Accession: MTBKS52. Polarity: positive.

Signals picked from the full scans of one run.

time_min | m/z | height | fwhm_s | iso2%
8.75 | 204.970 | 5.1e0 | 5 | -
8.76 | 147.965 | 6.1e0 | 7 | -
8.76 | 313.906 | 5.1e0 | 6 | -
8.76 | 476.279 | 5.1e0 | 5 | -
8.77 | 110.019 | 3.4e1 | 80 | -
8.77 | 126.957 | 7.1e0 | 5 | -
8.77 | 101.074 | 7.1e0 | 3 | -
8.78 | 100.009 | 5.1e0 | 4 | -
8.79 | 139.989 | 2.2e1 | 12 | -
8.80 | 303.892 | 9.5e0 | 7 | -
8.81 | 111.980 | 1.6e1 | 3 | -
8.81 | 130.009 | 1.0e1 | 9 | -
8.81 | 127.972 | 6.1e0 | 5 | -
8.82 | 149.029 | 4.1e0 | 4 | -
8.83 | 138.972 | 5.1e0 | 9 | -
8.84 | 184.987 | 1.7e1 | 8 | -
8.84 | 100.015 | 7.0e0 | 6 | -
8.85 | 114.016 | 4.1e0 | 10 | -
8.85 | 165.995 | 9.1e0 | 6 | -
8.85 | 149.945 | 4.7e0 | 4 | -
8.88 | 141.959 | 3.7e1 | 6 | -
8.88 | 115.967 | 2.7e1 | 12 | -
8.89 | 143.040 | 4.1e0 | 6 | -
8.90 | 165.988 | 9.1e0 | 6 | -
8.90 | 188.960 | 4.1e0 | 5 | -
8.90 | 241.891 | 2.0e1 | 9 | -
8.90 | 171.996 | 1.5e1 | 7 | -
8.90 | 114.974 | 1.4e1 | 5 | -
8.90 | 110.522 | 8.1e0 | 3 | -
8.90 | 124.964 | 4.1e0 | 3 | -
8.90 | 101.008 | 4.1e0 | 7 | -
8.91 | 153.012 | 5.1e0 | 8 | -
8.93 | 130.013 | 9.1e0 | 4 | -
8.96 | 145.936 | 1.5e1 | 6 | -
8.96 | 176.976 | 7.1e0 | 5 | -
8.96 | 153.012 | 5.1e0 | 8 | -
8.96 | 100.509 | 2.2e1 | 57 | -
8.96 | 158.005 | 2.0e1 | 12 | -
8.97 | 102.031 | 8.1e0 | 6 | -
8.97 | 303.881 | 8.1e0 | 4 | -
8.97 | 275.200 | 8.1e0 | 2 | -
8.98 | 169.983 | 1.5e1 | 4 | -
8.99 | 417.241 | 1.0e1 | 4 | -
8.99 | 236.941 | 6.1e0 | 4 | -
9.00 | 184.988 | 1.9e1 | 4 | -
9.00 | 143.963 | 1.7e1 | 6 | -
9.01 | 102.016 | 8.1e0 | 4 | -
9.02 | 139.989 | 1.7e1 | 5 | -
9.02 | 119.052 | 1.0e1 | 6 | -
9.02 | 337.279 | 9.1e0 | 4 | -
9.02 | 427.131 | 4.1e0 | 6 | -
9.03 | 369.172 | 2.5e1 | 5 | -
9.03 | 410.168 | 2.5e1 | 9 | -
9.03 | 791.376 | 1.6e1 | 4 | -
9.03 | 389.807 | 4.1e0 | 4 | -
9.03 | 114.073 | 4.1e0 | 6 | -
9.04 | 111.983 | 2.5e1 | 3 | -
9.05 | 171.998 | 1.5e1 | 6 | -
9.05 | 200.999 | 5.1e0 | 6 | -
9.05 | 427.141 | 4.1e0 | 5 | -
9.06 | 419.227 | 4.0e1 | 3 | -
9.06 | 425.141 | 2.3e1 | 9 | -
9.07 | 790.390 | 2.8e1 | 4 | -
9.07 | 126.967 | 8.1e0 | 7 | -
9.07 | 366.047 | 1.7e1 | 3 | -
9.08 | 147.068 | 1.5e1 | 4 | -
9.08 | 199.984 | 1.1e1 | 4 | -
9.09 | 288.293 | 9.1e0 | 6 | -
9.10 | 145.931 | 1.0e1 | 5 | -
9.10 | 112.514 | 8.1e0 | 9 | -
9.11 | 419.232 | 3.7e1 | 4 | -
9.12 | 243.897 | 6.1e0 | 6 | -
9.12 | 115.970 | 2.2e1 | 23 | -
9.12 | 405.220 | 1.7e1 | 5 | -
9.12 | 475.260 | 1.4e1 | 3 | -
9.12 | 102.014 | 6.1e0 | 3 | -
9.13 | 795.346 | 8.6e0 | 3 | -
9.15 | 128.950 | 3.7e1 | 4 | -
9.15 | 143.964 | 1.5e1 | 3 | -
9.15 | 156.979 | 1.4e1 | 5 | -
9.15 | 112.518 | 1.1e1 | 3 | -
9.15 | 102.134 | 4.1e0 | 4 | -
9.17 | 154.992 | 2.2e1 | 10 | -
9.17 | 325.020 | 4.1e0 | 5 | -
9.18 | 158.008 | 2.3e1 | 4 | -
9.18 | 122.070 | 9.1e0 | 5 | -
9.19 | 110.527 | 5.1e0 | 6 | -
9.19 | 106.079 | 5.1e0 | 6 | -
9.20 | 404.208 | 4.3e1 | 5 | -
9.20 | 114.971 | 6.1e0 | 5 | -
9.21 | 247.008 | 5.1e0 | 3 | -
9.23 | 184.984 | 1.8e1 | 8 | -
9.23 | 158.004 | 1.6e1 | 3 | -
9.23 | 101.078 | 1.2e1 | 4 | -
9.23 | 281.109 | 1.7e1 | 4 | -
9.23 | 127.963 | 5.1e0 | 4 | -
9.24 | 486.094 | 2.1e1 | 4 | -
9.24 | 366.043 | 7.1e0 | 5 | -
9.24 | 101.012 | 5.1e0 | 7 | -
9.25 | 430.214 | 5.1e0 | 4 | -
9.25 | 795.311 | 4.1e0 | 8 | -
9.26 | 159.966 | 1.9e1 | 8 | -
9.26 | 102.036 | 7.1e0 | 3 | -
9.26 | 149.032 | 5.1e0 | 6 | -
9.27 | 113.018 | 1.2e1 | 11 | -
9.27 | 100.012 | 1.0e1 | 3 | -
9.27 | 109.527 | 4.1e0 | 4 | -
9.28 | 182.982 | 1.8e1 | 9 | -
9.28 | 141.963 | 4.4e1 | 9 | -
9.28 | 112.963 | 1.7e1 | 6 | -
9.28 | 143.957 | 1.5e1 | 3 | -
9.28 | 102.132 | 4.1e0 | 6 | -
9.29 | 178.987 | 4.1e0 | 4 | -
9.30 | 111.873 | 4.1e0 | 4 | -
9.31 | 144.986 | 5.2e0 | 4 | -
9.32 | 243.884 | 8.1e0 | 7 | -
9.34 | 101.511 | 5.1e0 | 5 | -
9.35 | 277.176 | 6.2e0 | 4 | -
9.35 | 102.010 | 6.1e0 | 6 | -
9.36 | 143.965 | 1.6e1 | 3 | -
9.37 | 126.968 | 7.1e0 | 3 | -
9.38 | 100.511 | 1.8e1 | 10 | -
9.38 | 159.971 | 1.7e1 | 5 | -
9.38 | 101.071 | 8.1e0 | 4 | -
9.38 | 433.222 | 4.1e0 | 4 | -
9.39 | 303.884 | 1.1e1 | 7 | -
9.39 | 156.968 | 1.7e1 | 4 | -
9.39 | 130.009 | 1.0e1 | 8 | -
9.40 | 158.005 | 2.0e1 | 11 | -
9.42 | 169.980 | 2.0e1 | 5 | -
9.43 | 115.965 | 1.9e1 | 21 | -
9.43 | 102.129 | 4.7e0 | 6 | -
9.44 | 113.015 | 1.3e1 | 3 | -
9.45 | 154.993 | 1.7e1 | 4 | -
9.45 | 260.897 | 4.1e0 | 4 | -
9.46 | 258.893 | 1.3e1 | 3 | -
9.46 | 114.078 | 4.5e0 | 6 | -
9.47 | 273.169 | 4.1e0 | 4 | -
9.48 | 485.283 | 5.1e0 | 4 | -
9.49 | 149.948 | 6.1e0 | 5 | -
9.49 | 140.954 | 5.1e0 | 3 | -
9.50 | 113.019 | 1.2e1 | 5 | -
9.50 | 117.933 | 7.1e0 | 3 | -
9.51 | 101.071 | 9.8e0 | 5 | -
9.52 | 114.971 | 1.1e1 | 5 | -
9.53 | 184.987 | 2.1e1 | 9 | -
9.54 | 111.523 | 1.7e1 | 9 | -
9.54 | 259.890 | 5.1e0 | 3 | -
9.56 | 158.002 | 1.3e1 | 4 | -
9.56 | 433.242 | 7.1e0 | 4 | -
9.57 | 130.006 | 1.0e1 | 6 | -
9.57 | 243.885 | 7.6e0 | 9 | -
9.58 | 111.986 | 1.8e1 | 4 | -
9.58 | 102.011 | 5.1e0 | 6 | -
9.59 | 333.213 | 6.1e0 | 3 | -
9.59 | 126.971 | 5.1e0 | 4 | -
9.59 | 146.981 | 5.1e0 | 4 | -
9.59 | 114.020 | 5.1e0 | 6 | -
9.61 | 114.975 | 9.1e0 | 3 | -
9.61 | 110.020 | 3.4e1 | 27 | -
9.61 | 158.006 | 1.6e1 | 8 | -
9.62 | 156.969 | 1.8e1 | 8 | -
9.62 | 130.014 | 8.2e0 | 4 | -
9.62 | 102.035 | 6.2e0 | 5 | -
9.63 | 159.964 | 1.1e1 | 4 | -
9.63 | 303.891 | 9.1e0 | 3 | -
9.63 | 170.981 | 5.1e0 | 6 | -
9.63 | 208.939 | 4.1e0 | 5 | -
9.64 | 139.992 | 2.2e1 | 13 | -
9.64 | 204.970 | 6.1e0 | 2 | -
9.65 | 154.988 | 2.2e1 | 12 | -
9.65 | 113.020 | 1.2e1 | 13 | -
9.66 | 184.988 | 2.3e1 | 3 | -
9.66 | 145.932 | 1.1e1 | 6 | -
9.67 | 116.980 | 4.1e0 | 3 | -
9.67 | 100.011 | 8.1e0 | 10 | -
9.67 | 163.097 | 4.1e0 | 5 | -
9.68 | 130.010 | 1.2e1 | 3 | -
9.69 | 143.960 | 1.7e1 | 6 | -
9.69 | 199.980 | 6.1e0 | 3 | -
9.70 | 145.929 | 6.7e0 | 6 | -
9.72 | 101.074 | 6.1e0 | 4 | -
9.73 | 115.967 | 2.1e1 | 21 | -
9.73 | 124.956 | 5.1e0 | 4 | -
9.74 | 158.002 | 2.1e1 | 9 | -
9.74 | 112.956 | 1.0e1 | 8 | -
9.75 | 102.035 | 6.7e0 | 8 | -
9.77 | 101.012 | 6.1e0 | 11 | -
9.78 | 111.983 | 1.8e1 | 4 | -
9.78 | 153.980 | 1.0e1 | 5 | -
9.78 | 213.896 | 4.1e0 | 7 | -
9.80 | 100.015 | 8.0e0 | 5 | -
9.80 | 110.525 | 6.1e0 | 4 | -
9.81 | 258.891 | 1.8e1 | 5 | -
9.82 | 149.960 | 8.1e0 | 3 | -
9.83 | 125.975 | 6.1e0 | 3 | -
9.83 | 111.520 | 2.1e1 | 11 | -
9.84 | 102.132 | 5.1e0 | 5 | -
9.85 | 141.962 | 4.5e1 | 15 | -
9.85 | 184.986 | 2.5e1 | 8 | -
9.85 | 112.516 | 1.2e1 | 6 | -
9.85 | 101.074 | 5.1e0 | 5 | -
9.86 | 139.988 | 2.5e1 | 4 | -
9.88 | 111.519 | 2.2e1 | 5 | -
9.89 | 128.956 | 4.4e1 | 7 | -
9.89 | 241.889 | 2.3e1 | 5 | -
9.89 | 102.007 | 4.9e0 | 3 | -
9.89 | 143.956 | 1.8e1 | 5 | -
9.89 | 111.981 | 1.7e1 | 8 | -
9.89 | 100.011 | 8.1e0 | 4 | -
9.90 | 102.509 | 5.1e0 | 3 | -
9.91 | 130.010 | 7.1e0 | 4 | -
9.92 | 117.934 | 7.9e0 | 5 | -
9.93 | 129.947 | 5.1e0 | 6 | -
9.94 | 112.515 | 1.4e1 | 3 | -
9.94 | 416.222 | 7.1e0 | 10 | -
9.95 | 115.968 | 2.0e1 | 7 | -
9.95 | 114.973 | 1.2e1 | 7 | -
9.95 | 113.518 | 4.1e0 | 3 | -
9.96 | 460.274 | 1.6e1 | 5 | -
9.97 | 169.979 | 1.8e1 | 6 | -
9.98 | 127.960 | 7.1e0 | 3 | -
10.00 | 186.955 | 4.2e1 | 4 | -
10.00 | 158.004 | 1.8e1 | 5 | -
10.00 | 258.891 | 1.3e1 | 5 | -
10.00 | 110.521 | 8.1e0 | 5 | -
10.01 | 145.929 | 1.3e1 | 5 | -
10.03 | 111.984 | 1.7e1 | 9 | -
10.04 | 112.959 | 1.4e1 | 6 | -
10.05 | 293.217 | 1.3e1 | 9 | -
10.05 | 158.008 | 1.8e1 | 8 | -
10.05 | 113.016 | 1.3e1 | 23 | -
10.06 | 111.519 | 2.2e1 | 7 | -
10.07 | 241.880 | 1.9e1 | 3 | -
10.07 | 171.994 | 9.1e0 | 3 | -
10.08 | 102.127 | 4.1e0 | 6 | -
10.09 | 415.225 | 1.7e1 | 5 | -
10.09 | 243.900 | 1.2e1 | 5 | -
10.09 | 135.115 | 4.1e0 | 5 | -
10.10 | 143.963 | 2.0e1 | 6 | -
10.11 | 346.286 | 1.5e1 | 4 | -
10.11 | 101.075 | 7.9e0 | 7 | -
10.11 | 117.937 | 5.1e0 | 5 | -
10.11 | 102.013 | 7.7e0 | 5 | -
10.12 | 130.008 | 7.1e0 | 4 | -
10.14 | 100.010 | 7.1e0 | 3 | -
10.15 | 101.511 | 5.2e0 | 3 | -
10.16 | 112.517 | 1.7e1 | 7 | -
10.16 | 135.121 | 6.1e0 | 5 | -
10.17 | 367.143 | 3.2e1 | 8 | -
10.17 | 115.966 | 2.2e1 | 8 | -
10.17 | 169.978 | 1.2e1 | 4 | -
10.17 | 360.315 | 1.0e1 | 6 | -
10.18 | 368.153 | 1.8e1 | 6 | -
10.18 | 335.266 | 1.4e1 | 4 | -
10.18 | 199.995 | 7.5e0 | 4 | -
10.18 | 137.993 | 6.1e0 | 3 | -
10.19 | 730.279 | 3.7e1 | 4 | -
10.19 | 699.356 | 3.4e1 | 7 | -
10.19 | 354.276 | 2.7e1 | 6 | -
10.19 | 184.986 | 1.8e1 | 8 | -
10.19 | 695.410 | 1.6e1 | 4 | -
10.19 | 200.997 | 6.1e0 | 4 | -
10.19 | 153.989 | 6.1e0 | 5 | -
10.20 | 277.221 | 8.1e0 | 5 | -
10.20 | 102.017 | 5.1e0 | 6 | -
10.21 | 497.312 | 4.4e1 | 7 | -
10.21 | 143.961 | 1.9e1 | 4 | -
10.21 | 130.005 | 1.0e1 | 3 | -
10.22 | 124.961 | 6.4e0 | 2 | -
10.22 | 126.957 | 4.1e0 | 4 | -
10.22 | 346.295 | 1.9e1 | 4 | -
10.23 | 659.359 | 3.4e1 | 5 | -
10.23 | 366.153 | 2.2e1 | 10 | -
10.23 | 366.665 | 8.4e0 | 6 | -
10.24 | 110.020 | 3.8e1 | 45 | -
10.24 | 154.993 | 1.7e1 | 4 | -
10.24 | 460.256 | 1.7e1 | 3 | -
10.24 | 360.305 | 8.1e0 | 2 | -
10.24 | 191.181 | 5.2e0 | 3 | -
10.26 | 112.523 | 1.3e1 | 2 | -
10.27 | 367.153 | 2.7e1 | 8 | -
10.27 | 701.322 | 8.9e0 | 4 | -
10.27 | 243.885 | 6.6e0 | 6 | -
10.28 | 113.017 | 1.0e1 | 6 | -
10.28 | 229.152 | 5.1e0 | 3 | -
10.28 | 195.995 | 4.1e0 | 5 | -
10.29 | 143.961 | 2.3e1 | 4 | -
10.30 | 346.301 | 1.2e1 | 6 | -
10.30 | 117.964 | 8.1e0 | 5 | -
10.30 | 368.650 | 7.1e0 | 5 | -
10.31 | 186.957 | 4.3e1 | 4 | -
10.31 | 100.510 | 2.8e1 | 55 | -
10.31 | 171.992 | 1.3e1 | 8 | -
10.31 | 498.322 | 7.1e0 | 3 | -
10.34 | 659.376 | 2.4e1 | 7 | -
10.34 | 109.516 | 4.5e0 | 5 | -
10.34 | 204.970 | 4.1e0 | 3 | -
10.36 | 158.007 | 1.7e1 | 8 | -
10.36 | 147.960 | 4.1e0 | 3 | -
10.37 | 139.027 | 8.7e0 | 4 | -
10.37 | 144.986 | 8.1e0 | 4 | -
10.38 | 143.959 | 2.2e1 | 3 | -
10.38 | 176.972 | 6.1e0 | 4 | -
10.39 | 169.982 | 1.2e1 | 3 | -
10.40 | 140.996 | 1.6e1 | 14 | -
10.42 | 497.309 | 2.7e1 | 7 | -
10.42 | 111.986 | 1.4e1 | 12 | -
10.42 | 159.973 | 1.4e1 | 3 | -
10.42 | 110.525 | 7.1e0 | 7 | -
10.42 | 102.033 | 6.2e0 | 14 | -
10.42 | 102.013 | 4.9e0 | 5 | -
10.44 | 184.981 | 2.4e1 | 4 | -
10.44 | 596.309 | 6.1e0 | 3 | -
10.44 | 659.362 | 3.5e1 | 5 | -
10.45 | 261.218 | 2.9e1 | 5 | -
10.45 | 102.127 | 8.1e0 | 4 | -
10.45 | 100.016 | 8.0e0 | 4 | -
10.46 | 515.321 | 2.2e1 | 3 | -
10.46 | 705.316 | 1.1e1 | 7 | -
10.46 | 101.509 | 6.2e0 | 6 | -
10.46 | 110.519 | 5.1e0 | 5 | -
10.47 | 101.072 | 9.0e0 | 12 | -
10.48 | 700.359 | 3.0e1 | 4 | -
10.48 | 154.995 | 1.7e1 | 3 | -
10.48 | 117.963 | 9.3e0 | 9 | -
10.48 | 706.356 | 5.1e0 | 5 | -
10.48 | 573.212 | 5.1e0 | 3 | -
10.48 | 473.249 | 4.1e0 | 4 | -
10.49 | 731.293 | 4.2e1 | 12 | -
10.49 | 695.398 | 3.5e1 | 7 | -
10.49 | 497.319 | 3.0e1 | 5 | -
10.49 | 112.962 | 1.3e1 | 10 | -
10.49 | 156.989 | 1.1e1 | 4 | -
10.49 | 407.183 | 5.1e0 | 3 | -
10.49 | 144.992 | 5.1e0 | 4 | -
10.49 | 335.260 | 4.2e1 | 14 | -
10.49 | 731.283 | 3.7e1 | 5 | -
10.49 | 695.410 | 3.5e1 | 7 | -
10.49 | 595.291 | 1.6e1 | 4 | -
10.49 | 286.133 | 6.6e0 | 5 | -
10.50 | 169.984 | 1.2e1 | 4 | -
10.51 | 368.649 | 1.1e1 | 3 | -
10.51 | 112.519 | 1.1e1 | 6 | -
10.53 | 569.238 | 1.1e1 | 5 | -
10.53 | 355.281 | 9.9e0 | 5 | -
10.54 | 102.133 | 4.1e0 | 9 | -
10.54 | 660.382 | 8.1e0 | 4 | -
10.55 | 701.353 | 7.4e0 | 4 | -
10.56 | 130.968 | 3.6e1 | 23 | -
10.56 | 140.996 | 1.2e1 | 6 | -
10.56 | 732.315 | 1.0e1 | 3 | -
10.57 | 354.276 | 3.0e1 | 9 | -
10.59 | 115.964 | 2.0e1 | 5 | -
10.60 | 699.364 | 2.9e1 | 4 | -
10.60 | 261.226 | 1.8e1 | 7 | -
10.60 | 158.005 | 1.5e1 | 13 | -
10.60 | 492.284 | 1.3e1 | 4 | -
10.61 | 143.958 | 1.9e1 | 8 | -
10.61 | 137.987 | 4.9e0 | 4 | -
10.61 | 103.969 | 4.1e0 | 5 | -
10.62 | 111.521 | 2.7e1 | 14 | -
10.62 | 159.967 | 1.5e1 | 6 | -
10.63 | 139.990 | 3.3e1 | 33 | -
10.64 | 143.963 | 2.2e1 | 7 | -
10.65 | 182.985 | 1.8e1 | 9 | -
10.65 | 202.956 | 4.1e0 | 4 | -
10.67 | 100.011 | 1.2e1 | 5 | -
10.70 | 694.395 | 3.7e1 | 4 | -
10.70 | 111.983 | 1.3e1 | 6 | -
10.70 | 117.958 | 1.0e1 | 5 | -
10.70 | 366.387 | 7.1e0 | 7 | -
10.70 | 147.967 | 6.2e0 | 3 | -
10.71 | 139.986 | 2.7e1 | 6 | -
10.71 | 367.147 | 1.8e1 | 7 | -
10.71 | 112.967 | 1.7e1 | 6 | -
10.72 | 102.030 | 7.2e0 | 5 | -
10.74 | 694.410 | 3.5e1 | 5 | -
10.75 | 140.990 | 1.6e1 | 5 | -
10.75 | 775.416 | 1.1e1 | 4 | -
10.75 | 101.507 | 5.1e0 | 10 | -
10.75 | 138.990 | 5.1e0 | 5 | -
10.76 | 261.221 | 1.3e1 | 4 | -
10.76 | 731.282 | 1.6e1 | 4 | -
10.76 | 144.983 | 6.1e0 | 4 | -
10.77 | 699.356 | 3.4e1 | 13 | -
10.77 | 115.967 | 2.3e1 | 12 | -
10.77 | 169.979 | 1.1e1 | 3 | -
10.77 | 417.257 | 6.1e0 | 5 | -
10.78 | 477.298 | 1.5e1 | 4 | -
10.78 | 578.293 | 7.1e0 | 4 | -
10.78 | 137.972 | 6.1e0 | 4 | -
10.78 | 124.958 | 4.5e0 | 4 | -
10.78 | 196.005 | 4.1e0 | 3 | -
10.79 | 694.401 | 4.2e1 | 4 | -
10.79 | 154.993 | 2.0e1 | 5 | -
10.79 | 182.996 | 1.1e1 | 6 | -
10.79 | 275.204 | 9.9e0 | 7 | -
10.80 | 141.960 | 3.8e1 | 5 | -
10.80 | 100.509 | 3.5e1 | 37 | -
